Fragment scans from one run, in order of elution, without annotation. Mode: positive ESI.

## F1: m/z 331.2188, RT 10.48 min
105.913: 843; 123.079: 627; 129.985: 882; 131.088: 863; 147.121: 569; 161.057: 843; 201.116: 667; 212.234: 1000;
215.138: 608; 229.099: 471; 240.134: 667; 263.154: 667; 275.116: 824; 329.193: 1000

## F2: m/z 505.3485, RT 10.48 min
193.085: 417; 231.097: 328; 256.266: 339; 262.205: 322; 417.332: 333; 437.214: 317; 457.282: 356; 458.283: 428;
502.396: 361; 503.278: 411; 503.328: 1000; 503.373: 916; 503.404: 894; 503.462: 439

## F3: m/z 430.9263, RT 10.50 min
158.962: 1000; 181.083: 201; 189.089: 197; 191.064: 205; 226.965: 201; 244.057: 210; 249.177: 406; 345.302: 240;
367.254: 214; 371.249: 201; 373.238: 214; 413.199: 223; 429.292: 546; 429.300: 205

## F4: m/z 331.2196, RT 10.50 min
93.068: 333; 113.055: 729; 119.085: 812; 121.100: 937; 153.135: 791; 193.084: 708; 197.115: 542; 218.114: 812;
258.141: 812; 268.325: 812; 273.116: 1000; 288.876: 313; 301.172: 708; 329.193: 542

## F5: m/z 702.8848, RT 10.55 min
158.963: 226; 226.951: 1000; 232.116: 128; 294.945: 165; 362.926: 363; 430.916: 301; 494.566: 224; 498.890: 130;
585.518: 154; 632.324: 128; 671.384: 197; 672.396: 143; 699.542: 175; 700.572: 233

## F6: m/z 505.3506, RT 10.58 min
123.044: 432; 171.106: 284; 181.051: 311; 216.926: 295; 235.124: 295; 253.159: 295; 303.200: 284; 403.248: 454;
446.747: 306; 473.327: 284; 502.529: 666; 503.277: 629; 503.315: 503; 503.406: 1000

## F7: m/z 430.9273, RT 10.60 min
90.978: 540; 130.163: 351; 140.079: 297; 156.997: 291; 158.964: 1000; 165.055: 304; 169.086: 351; 193.084: 358;
226.952: 466; 247.137: 372; 291.229: 291; 305.171: 291; 362.230: 297; 429.248: 372

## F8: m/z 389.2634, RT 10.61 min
132.980: 459; 161.933: 449; 167.061: 449; 181.086: 439; 255.169: 500; 261.147: 470; 323.963: 561; 330.180: 459;
341.193: 684; 342.193: 470; 345.281: 551; 385.397: 459; 387.165: 470; 387.242: 1000

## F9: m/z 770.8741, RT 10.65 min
158.968: 290; 226.950: 1000; 235.126: 193; 249.162: 204; 294.941: 180; 362.926: 448; 430.924: 296; 431.945: 243;
445.339: 141; 477.316: 210; 495.564: 210; 767.521: 210; 767.685: 174; 768.703: 163

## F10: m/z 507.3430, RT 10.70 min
122.097: 149; 193.161: 162; 235.134: 190; 254.287: 201; 256.258: 146; 259.118: 149; 335.240: 160; 409.462: 165;
437.248: 171; 504.336: 358; 504.511: 262; 504.802: 140; 505.333: 1000; 505.541: 220

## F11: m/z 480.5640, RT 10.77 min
109.102: 750; 123.047: 625; 151.152: 612; 172.016: 637; 189.051: 637; 196.166: 637; 258.286: 1000; 282.315: 650;
309.170: 625; 345.192: 687; 436.521: 612; 442.312: 675; 477.299: 950; 477.359: 662

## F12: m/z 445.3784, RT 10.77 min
107.087: 624; 174.941: 701; 193.087: 662; 225.042: 610; 235.143: 610; 247.099: 624; 249.113: 610; 260.151: 753;
273.168: 624; 321.236: 610; 347.233: 637; 385.323: 597; 387.197: 624; 443.325: 1000

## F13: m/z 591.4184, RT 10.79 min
195.175: 331; 218.109: 325; 253.175: 350; 282.320: 528; 348.195: 350; 439.784: 356; 501.384: 405; 525.296: 399;
588.474: 344; 589.289: 386; 589.332: 399; 589.372: 331; 589.441: 1000; 589.524: 429

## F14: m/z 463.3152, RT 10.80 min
153.094: 387; 189.092: 528; 229.109: 514; 231.011: 394; 307.152: 373; 319.178: 380; 340.296: 408; 361.281: 472;
404.324: 514; 443.313: 444; 447.251: 429; 460.482: 401; 461.275: 1000; 461.360: 521

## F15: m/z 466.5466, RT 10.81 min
123.042: 366; 130.156: 279; 137.057: 297; 163.112: 279; 205.039: 273; 237.105: 273; 242.277: 448; 243.281: 506;
335.188: 267; 362.187: 314; 377.230: 343; 404.251: 279; 463.297: 651; 464.307: 1000

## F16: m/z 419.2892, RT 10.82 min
107.053: 267; 146.980: 288; 193.081: 257; 249.182: 299; 288.210: 251; 317.248: 257; 329.185: 257; 333.155: 246;
357.280: 262; 359.264: 257; 389.352: 277; 401.301: 267; 417.255: 351; 417.297: 1000

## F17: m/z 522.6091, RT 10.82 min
180.048: 137; 193.081: 137; 254.280: 140; 270.320: 326; 282.320: 146; 308.238: 171; 321.242: 140; 333.165: 323;
347.273: 143; 519.384: 243; 519.569: 149; 520.305: 217; 520.581: 1000; 520.832: 149

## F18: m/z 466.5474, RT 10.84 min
109.068: 304; 125.132: 341; 135.115: 362; 137.098: 355; 209.186: 312; 242.284: 689; 254.302: 304; 265.168: 304;
296.331: 304; 305.177: 370; 321.081: 355; 351.169: 319; 405.311: 319; 464.301: 1000

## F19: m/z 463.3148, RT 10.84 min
177.082: 595; 178.999: 620; 220.170: 735; 223.217: 646; 291.115: 684; 322.212: 646; 326.129: 595; 373.328: 608;
445.266: 646; 461.220: 937; 461.258: 975; 461.314: 1000; 461.361: 861; 461.382: 798

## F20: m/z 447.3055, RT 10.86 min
122.978: 419; 123.042: 462; 137.059: 385; 164.115: 462; 205.159: 410; 279.316: 376; 286.318: 376; 311.139: 436;
313.210: 504; 331.172: 444; 347.169: 376; 445.277: 590; 445.326: 838; 445.363: 1000

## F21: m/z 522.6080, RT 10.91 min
121.967: 151; 153.051: 130; 177.094: 132; 235.155: 145; 337.137: 138; 338.205: 130; 350.265: 132; 354.221: 125;
370.083: 127; 519.407: 205; 520.305: 151; 520.579: 1000; 520.641: 161; 520.812: 239

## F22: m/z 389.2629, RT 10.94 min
57.977: 517; 122.969: 417; 123.120: 375; 151.120: 392; 207.097: 417; 222.125: 417; 271.157: 392; 331.193: 1000;
334.301: 475; 335.229: 450; 349.272: 500; 382.324: 417; 387.229: 700; 387.278: 467

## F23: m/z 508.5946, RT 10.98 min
123.041: 458; 158.960: 320; 185.082: 340; 251.131: 320; 254.292: 386; 270.314: 425; 279.148: 536; 313.179: 340;
376.343: 347; 451.277: 360; 490.202: 366; 505.330: 1000; 506.341: 948; 506.567: 811

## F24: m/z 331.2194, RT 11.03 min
109.066: 902; 132.063: 687; 151.869: 765; 181.093: 706; 184.873: 725; 188.149: 588; 189.097: 921; 208.203: 333;
241.054: 687; 268.254: 1000; 275.159: 490; 288.311: 333; 316.147: 274; 329.178: 431

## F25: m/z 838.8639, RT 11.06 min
226.951: 727; 226.986: 155; 227.953: 177; 294.939: 206; 362.926: 476; 363.925: 242; 366.964: 152; 380.220: 146;
389.246: 152; 430.911: 1000; 498.899: 417; 564.981: 155; 634.862: 220; 836.654: 197

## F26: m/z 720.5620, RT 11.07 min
164.097: 452; 180.146: 452; 226.953: 626; 243.939: 452; 342.070: 469; 403.007: 469; 435.267: 478; 447.398: 478;
448.380: 496; 494.565: 982; 653.538: 452; 717.591: 496; 718.802: 1000; 719.006: 548

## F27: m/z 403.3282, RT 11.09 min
123.046: 554; 134.098: 506; 179.104: 566; 233.111: 602; 244.176: 530; 261.153: 699; 263.161: 554; 271.160: 651;
303.238: 566; 313.189: 578; 317.208: 590; 343.178: 626; 358.309: 542; 401.290: 1000

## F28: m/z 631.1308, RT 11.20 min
151.041: 184; 158.965: 313; 226.952: 1000; 259.050: 176; 294.940: 171; 362.923: 311; 521.225: 250; 522.235: 179;
611.525: 197; 628.538: 232; 628.546: 189; 629.385: 174; 629.457: 174; 629.547: 589

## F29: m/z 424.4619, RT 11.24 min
96.048: 312; 123.073: 312; 137.097: 391; 170.154: 326; 200.202: 1000; 211.091: 312; 228.233: 471; 253.136: 348;
268.134: 399; 277.181: 341; 287.076: 319; 296.346: 326; 298.749: 304; 335.218: 319

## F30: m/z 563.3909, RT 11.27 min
158.965: 223; 226.952: 1000; 259.086: 70; 268.118: 71; 282.316: 99; 284.300: 106; 319.088: 70; 378.351: 71;
389.220: 80; 502.377: 92; 560.399: 99; 560.497: 198; 561.354: 217; 561.446: 195

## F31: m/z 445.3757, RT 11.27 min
113.066: 587; 209.009: 612; 222.127: 700; 263.124: 550; 267.105: 575; 275.157: 550; 292.119: 575; 360.392: 575;
383.272: 687; 385.225: 575; 387.282: 587; 388.145: 687; 411.216: 612; 443.326: 1000

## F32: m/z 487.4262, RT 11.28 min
104.109: 529; 147.040: 481; 158.968: 519; 217.082: 500; 226.958: 462; 335.175: 519; 389.895: 519; 413.277: 500;
415.352: 576; 443.338: 491; 456.254: 472; 484.398: 481; 484.529: 689; 485.416: 1000

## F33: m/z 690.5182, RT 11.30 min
157.109: 232; 216.920: 315; 226.952: 277; 242.924: 266; 251.120: 303; 405.253: 228; 670.376: 228; 675.679: 210;
686.435: 768; 687.445: 1000; 687.555: 307; 688.430: 367; 688.512: 258; 688.554: 221

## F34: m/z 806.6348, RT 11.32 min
137.136: 379; 148.113: 327; 217.096: 320; 226.950: 1000; 329.124: 340; 403.312: 314; 421.287: 347; 433.138: 327;
454.258: 347; 494.561: 464; 508.578: 863; 737.509: 405; 778.312: 333; 803.558: 615

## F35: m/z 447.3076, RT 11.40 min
179.072: 355; 179.120: 224; 206.127: 219; 275.147: 228; 291.161: 219; 309.950: 241; 315.196: 246; 317.203: 364;
324.192: 219; 331.251: 360; 444.293: 224; 445.268: 807; 445.338: 452; 445.364: 1000

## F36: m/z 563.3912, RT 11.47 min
158.964: 294; 226.951: 1000; 240.270: 96; 282.322: 105; 284.296: 117; 325.168: 99; 492.796: 109; 505.326: 109;
547.590: 97; 560.390: 129; 560.499: 99; 561.335: 310; 561.367: 154; 561.444: 105

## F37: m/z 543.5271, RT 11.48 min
112.013: 200; 166.062: 221; 193.090: 251; 205.008: 234; 333.293: 221; 359.085: 208; 363.208: 213; 459.364: 213;
469.218: 230; 485.395: 319; 540.847: 221; 541.389: 268; 541.426: 264; 541.493: 1000

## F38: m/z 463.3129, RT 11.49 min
95.089: 595; 104.107: 674; 158.964: 641; 165.091: 573; 189.015: 562; 189.084: 843; 191.104: 595; 249.109: 708;
309.167: 607; 375.147: 584; 375.247: 877; 461.223: 629; 461.262: 708; 461.361: 1000

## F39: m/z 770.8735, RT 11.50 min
108.080: 207; 226.950: 396; 227.950: 123; 349.916: 145; 362.929: 576; 373.192: 150; 430.915: 1000; 498.901: 493;
545.261: 123; 566.891: 135; 634.879: 135; 767.638: 165; 768.659: 143; 768.731: 143

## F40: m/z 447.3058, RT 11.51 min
123.040: 314; 233.115: 321; 281.142: 352; 331.193: 333; 333.165: 459; 361.860: 346; 377.201: 384; 389.299: 534;
399.247: 402; 445.241: 503; 445.280: 729; 445.290: 566; 445.336: 603; 445.363: 1000

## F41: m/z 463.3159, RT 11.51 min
154.058: 400; 158.963: 400; 223.101: 584; 233.118: 496; 307.188: 392; 315.239: 408; 321.247: 392; 397.169: 440;
403.206: 816; 417.326: 392; 445.302: 440; 461.228: 680; 461.280: 872; 461.358: 1000

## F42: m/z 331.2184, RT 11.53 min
120.091: 685; 121.063: 754; 137.094: 930; 151.862: 667; 153.007: 1000; 169.084: 702; 176.107: 632; 255.097: 667;
257.794: 772; 262.033: 685; 273.121: 632; 273.177: 948; 275.171: 597; 329.191: 895

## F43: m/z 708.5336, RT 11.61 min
112.116: 568; 135.015: 579; 207.103: 537; 226.952: 863; 515.899: 526; 609.414: 568; 663.464: 642; 664.455: 1000;
665.444: 695; 671.365: 547; 693.568: 495; 705.460: 589; 706.890: 589; 706.972: 505

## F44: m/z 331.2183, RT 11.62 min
95.089: 1000; 132.989: 776; 181.096: 592; 184.111: 837; 191.065: 470; 195.086: 1000; 197.076: 612; 273.146: 755;
275.173: 735; 288.798: 470; 313.188: 755; 327.706: 980; 329.171: 877; 329.243: 612

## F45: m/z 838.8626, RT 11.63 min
158.964: 145; 173.085: 166; 221.076: 151; 226.951: 305; 294.931: 216; 357.103: 157; 362.929: 1000; 402.400: 166;
430.912: 772; 498.903: 260; 508.569: 219; 634.873: 228; 702.856: 148; 731.539: 154

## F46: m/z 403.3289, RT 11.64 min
191.117: 614; 207.114: 535; 214.129: 564; 252.164: 436; 262.147: 475; 265.098: 465; 274.170: 436; 279.192: 475;
329.102: 495; 333.209: 871; 345.162: 446; 401.243: 931; 401.255: 881; 401.271: 1000

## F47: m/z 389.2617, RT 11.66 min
109.066: 545; 151.075: 580; 161.130: 580; 178.989: 670; 188.987: 534; 195.138: 545; 199.154: 534; 249.111: 591;
263.163: 545; 269.138: 670; 295.195: 580; 305.202: 762; 350.816: 523; 387.242: 1000

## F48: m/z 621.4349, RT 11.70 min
226.952: 500; 282.315: 548; 292.154: 413; 335.263: 468; 346.307: 452; 431.302: 429; 551.404: 635; 562.385: 643;
618.355: 429; 618.481: 556; 618.541: 452; 619.392: 1000; 619.452: 587; 619.484: 920

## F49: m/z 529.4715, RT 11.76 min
123.047: 658; 158.961: 789; 254.283: 776; 279.092: 737; 327.002: 644; 393.250: 618; 405.296: 618; 496.330: 658;
510.330: 724; 526.848: 1000; 527.354: 789; 527.374: 684; 527.392: 868; 527.437: 816

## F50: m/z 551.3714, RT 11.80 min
150.023: 408; 228.109: 416; 254.288: 560; 282.310: 696; 465.329: 632; 465.515: 440; 481.332: 416; 492.549: 440;
506.565: 472; 511.388: 408; 515.791: 416; 548.340: 560; 549.352: 1000; 549.448: 704

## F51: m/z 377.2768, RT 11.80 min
121.063: 238; 123.044: 205; 175.035: 214; 192.145: 219; 205.088: 219; 257.126: 209; 259.137: 209; 317.152: 219;
317.195: 262; 319.182: 319; 359.191: 229; 359.261: 224; 375.247: 1000; 375.316: 229

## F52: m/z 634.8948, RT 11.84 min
158.963: 75; 175.104: 45; 226.950: 1000; 228.003: 42; 237.139: 68; 251.119: 63; 294.940: 66; 362.925: 47;
500.985: 52; 571.488: 55; 631.466: 46; 631.514: 102; 632.484: 119; 633.365: 77

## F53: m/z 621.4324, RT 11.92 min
216.920: 770; 240.270: 385; 333.162: 392; 345.262: 392; 473.292: 408; 489.316: 385; 520.581: 1000; 521.581: 616;
570.869: 485; 618.551: 408; 619.366: 546; 619.406: 469; 619.506: 608; 619.581: 592

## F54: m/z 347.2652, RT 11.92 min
132.093: 586; 137.064: 672; 147.112: 1000; 165.060: 707; 193.084: 690; 196.094: 828; 197.014: 776; 198.119: 638;
205.116: 604; 273.153: 586; 287.120: 759; 303.200: 621; 305.147: 690; 345.185: 586

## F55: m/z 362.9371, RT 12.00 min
149.018: 76; 158.964: 603; 160.966: 125; 179.142: 119; 193.090: 79; 209.089: 78; 215.171: 86; 226.952: 253;
277.173: 99; 303.153: 128; 305.171: 84; 361.175: 351; 361.224: 302; 361.271: 1000

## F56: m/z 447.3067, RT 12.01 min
168.109: 296; 175.054: 319; 205.159: 331; 206.095: 325; 242.927: 313; 373.191: 384; 377.308: 290; 387.223: 308;
387.283: 308; 389.341: 302; 445.208: 479; 445.283: 1000; 445.324: 751; 445.361: 580

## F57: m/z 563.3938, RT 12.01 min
158.964: 597; 209.120: 133; 226.951: 1000; 227.953: 141; 282.317: 135; 361.272: 146; 495.256: 154; 510.566: 164;
560.411: 191; 560.527: 154; 561.336: 289; 561.346: 150; 561.400: 156; 561.487: 164

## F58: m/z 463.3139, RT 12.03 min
122.103: 584; 123.037: 623; 154.132: 741; 158.968: 584; 189.052: 597; 226.955: 636; 347.225: 753; 389.248: 662;
393.203: 610; 402.306: 701; 405.304: 714; 461.281: 896; 461.385: 1000; 461.788: 753

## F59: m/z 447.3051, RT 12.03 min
106.950: 387; 107.967: 605; 118.846: 379; 123.088: 395; 158.961: 710; 163.072: 436; 204.006: 452; 305.192: 395;
323.194: 387; 379.171: 573; 445.260: 863; 445.291: 1000; 445.326: 783; 445.361: 750

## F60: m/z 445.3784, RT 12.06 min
108.075: 245; 188.972: 240; 221.124: 250; 223.075: 299; 239.026: 289; 263.161: 299; 331.179: 363; 336.368: 240;
357.278: 255; 369.108: 240; 389.210: 255; 443.269: 284; 443.304: 294; 443.350: 1000

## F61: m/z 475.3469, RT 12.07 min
136.011: 246; 172.114: 346; 187.113: 270; 204.078: 275; 214.255: 275; 245.107: 223; 347.185: 275; 351.273: 256;
357.097: 228; 366.086: 228; 472.335: 242; 473.285: 697; 473.331: 341; 473.395: 1000

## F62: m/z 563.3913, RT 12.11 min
90.980: 100; 158.965: 311; 226.951: 1000; 277.175: 98; 283.319: 106; 285.300: 147; 322.354: 100; 478.568: 108;
560.347: 147; 561.321: 257; 561.349: 213; 561.388: 147; 561.445: 194; 561.457: 115

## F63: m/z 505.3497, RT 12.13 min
191.061: 327; 209.084: 370; 270.318: 778; 301.214: 500; 315.186: 333; 371.173: 451; 375.228: 358; 392.249: 346;
406.926: 333; 420.340: 364; 435.287: 358; 503.307: 692; 503.372: 1000; 503.382: 920

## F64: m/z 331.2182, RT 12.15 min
91.055: 755; 127.079: 679; 145.910: 1000; 151.862: 585; 169.084: 717; 187.148: 811; 230.055: 226; 240.273: 698;
263.164: 943; 273.140: 717; 273.173: 793; 276.118: 830; 312.295: 660; 326.825: 396

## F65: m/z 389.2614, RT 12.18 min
104.107: 506; 107.084: 483; 111.040: 539; 121.061: 494; 132.985: 494; 167.069: 461; 184.979: 977; 249.172: 494;
289.137: 607; 329.194: 461; 331.284: 461; 341.184: 483; 373.241: 528; 387.230: 1000

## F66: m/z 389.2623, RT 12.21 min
149.021: 746; 165.061: 441; 191.071: 382; 203.107: 415; 221.124: 483; 237.108: 415; 263.216: 449; 279.159: 432;
283.148: 398; 315.193: 432; 322.204: 390; 369.164: 424; 387.201: 407; 387.237: 1000

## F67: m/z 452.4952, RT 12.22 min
123.041: 771; 145.034: 495; 204.154: 587; 220.112: 560; 228.233: 1000; 249.102: 468; 256.261: 917; 257.265: 780;
296.335: 468; 337.181: 505; 365.225: 560; 368.205: 569; 407.234: 468; 450.237: 587

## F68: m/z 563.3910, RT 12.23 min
153.056: 113; 158.965: 387; 223.090: 115; 226.953: 1000; 253.152: 123; 282.312: 342; 284.300: 121; 317.210: 113;
357.139: 115; 362.260: 104; 481.218: 109; 522.564: 119; 560.363: 160; 561.344: 168

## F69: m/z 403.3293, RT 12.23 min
151.076: 475; 191.068: 466; 209.080: 505; 221.147: 475; 235.133: 466; 317.228: 475; 319.180: 573; 331.205: 981;
333.184: 485; 345.203: 631; 359.211: 1000; 368.262: 553; 386.413: 515; 401.308: 689

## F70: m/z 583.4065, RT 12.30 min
97.067: 291; 123.044: 308; 123.084: 308; 226.953: 692; 242.927: 674; 243.939: 639; 254.286: 407; 305.009: 285;
311.010: 302; 344.247: 285; 362.922: 471; 580.641: 1000; 581.371: 477; 581.645: 302

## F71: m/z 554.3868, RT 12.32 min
137.071: 333; 203.124: 294; 226.953: 1000; 282.312: 372; 283.319: 383; 420.316: 417; 464.515: 355; 495.337: 306;
534.560: 328; 551.356: 433; 551.594: 395; 552.309: 306; 552.359: 611; 552.608: 406

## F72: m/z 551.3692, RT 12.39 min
209.133: 258; 254.285: 950; 256.266: 576; 257.279: 303; 282.317: 1000; 283.326: 384; 309.184: 338; 464.529: 308;
521.253: 273; 548.359: 313; 549.285: 318; 549.347: 414; 549.388: 323; 549.583: 278

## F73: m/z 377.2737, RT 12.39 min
90.978: 377; 105.072: 394; 177.094: 361; 193.087: 418; 203.101: 377; 207.139: 656; 217.126: 385; 221.118: 410;
222.117: 434; 233.121: 377; 249.100: 361; 311.136: 369; 375.237: 1000; 377.274: 721

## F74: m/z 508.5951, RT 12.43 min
113.060: 384; 172.089: 384; 241.102: 384; 254.299: 408; 256.301: 392; 265.112: 448; 282.320: 584; 293.176: 392;
305.183: 440; 375.295: 480; 476.799: 400; 505.162: 512; 505.335: 1000; 506.337: 488

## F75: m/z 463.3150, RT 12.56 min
111.115: 416; 120.993: 400; 123.942: 496; 189.086: 568; 221.117: 560; 233.114: 552; 300.358: 408; 374.410: 504;
386.219: 472; 389.255: 400; 444.298: 464; 461.274: 1000; 461.319: 480; 461.363: 896

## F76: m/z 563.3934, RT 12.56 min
158.965: 258; 193.084: 89; 226.951: 1000; 282.317: 196; 285.294: 148; 432.273: 99; 497.365: 99; 510.562: 100;
528.323: 127; 560.401: 90; 560.476: 117; 561.328: 390; 561.365: 301; 561.429: 169

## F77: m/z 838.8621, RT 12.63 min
226.950: 265; 247.149: 119; 279.085: 253; 280.092: 148; 294.938: 130; 297.097: 280; 336.143: 294; 362.925: 584;
430.912: 1000; 431.915: 144; 498.896: 121; 522.597: 245; 566.894: 152; 770.860: 128

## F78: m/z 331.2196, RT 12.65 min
107.091: 577; 119.050: 961; 123.080: 769; 135.000: 808; 165.129: 961; 177.088: 981; 240.261: 769; 255.158: 846;
261.150: 693; 275.124: 654; 276.254: 1000; 305.221: 846; 308.086: 596; 329.199: 846

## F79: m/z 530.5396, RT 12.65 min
158.963: 713; 227.953: 521; 257.082: 511; 293.192: 521; 303.231: 596; 357.033: 574; 443.386: 1000; 443.447: 574;
471.268: 521; 471.386: 564; 527.311: 543; 527.402: 692; 527.439: 543; 528.447: 1000

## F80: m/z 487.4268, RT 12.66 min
158.963: 976; 163.105: 411; 175.962: 411; 217.094: 387; 277.142: 678; 388.376: 395; 401.396: 468; 419.269: 710;
419.302: 508; 419.378: 411; 425.325: 573; 443.208: 435; 485.357: 629; 485.398: 1000

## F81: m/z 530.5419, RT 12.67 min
123.041: 408; 125.106: 467; 158.961: 417; 187.095: 475; 209.070: 450; 226.966: 467; 254.123: 417; 261.074: 467;
325.146: 442; 349.240: 450; 432.399: 425; 527.439: 525; 528.413: 533; 530.534: 1000

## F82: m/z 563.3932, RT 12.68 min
109.099: 77; 123.044: 83; 158.965: 231; 213.147: 79; 226.952: 1000; 282.316: 148; 359.155: 77; 424.977: 89;
475.305: 83; 493.308: 113; 510.560: 114; 520.592: 82; 561.349: 331; 561.425: 79

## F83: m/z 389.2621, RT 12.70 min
111.079: 426; 177.080: 409; 179.067: 435; 195.136: 426; 221.858: 452; 255.275: 469; 259.134: 417; 315.193: 574;
335.193: 409; 373.240: 504; 373.279: 417; 380.850: 487; 387.238: 1000; 387.278: 669

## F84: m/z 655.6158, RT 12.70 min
226.951: 927; 277.181: 554; 313.157: 578; 318.253: 614; 319.200: 602; 358.098: 554; 403.250: 627; 458.386: 602;
489.026: 614; 503.497: 590; 557.525: 843; 653.465: 916; 653.524: 566; 653.579: 1000

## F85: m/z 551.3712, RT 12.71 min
170.191: 462; 235.130: 605; 254.283: 1000; 269.305: 462; 282.321: 908; 284.291: 630; 322.210: 689; 348.146: 454;
464.523: 479; 505.433: 446; 518.347: 471; 548.313: 748; 548.360: 807; 549.350: 765

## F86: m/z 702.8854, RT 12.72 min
158.964: 136; 195.119: 70; 226.951: 1000; 294.938: 95; 361.271: 83; 362.928: 360; 427.310: 69; 430.915: 68;
567.436: 70; 699.515: 86; 699.595: 90; 700.558: 133; 700.632: 114; 701.384: 69

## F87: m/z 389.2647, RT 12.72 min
107.086: 636; 121.971: 523; 132.982: 523; 203.846: 489; 222.982: 557; 233.117: 829; 263.160: 489; 295.181: 534;
305.108: 534; 331.148: 579; 345.285: 568; 373.232: 829; 387.171: 1000; 387.213: 579

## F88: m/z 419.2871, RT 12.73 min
107.012: 505; 121.109: 495; 124.137: 563; 147.042: 447; 205.116: 466; 225.109: 505; 291.126: 447; 361.273: 456;
363.182: 456; 378.290: 456; 402.288: 447; 417.266: 971; 417.280: 787; 417.288: 1000

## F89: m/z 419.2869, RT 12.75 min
155.069: 529; 205.119: 600; 226.959: 336; 293.132: 436; 295.165: 350; 321.129: 636; 357.286: 414; 363.106: 350;
363.184: 379; 401.276: 522; 417.254: 1000; 417.297: 486; 417.331: 364; 417.365: 679

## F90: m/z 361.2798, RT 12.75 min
90.978: 449; 158.962: 1000; 165.091: 390; 172.110: 424; 175.036: 381; 207.094: 381; 226.951: 636; 233.050: 398;
301.190: 458; 303.182: 508; 346.210: 373; 359.217: 508; 359.253: 407; 361.275: 373

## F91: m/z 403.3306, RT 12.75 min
119.087: 468; 159.038: 450; 159.116: 405; 163.153: 387; 164.146: 532; 215.121: 477; 247.077: 414; 265.100: 405;
289.171: 396; 313.190: 424; 317.168: 405; 331.210: 424; 387.223: 414; 401.260: 1000

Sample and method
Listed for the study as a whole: Acropora, Porites
Instrument: maXis
Setting: Starbuck island
Extract: 70% methanol
Transect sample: B
Method: maXis qTOF positive mode
Material: coral or algae tissue disc
Dataset: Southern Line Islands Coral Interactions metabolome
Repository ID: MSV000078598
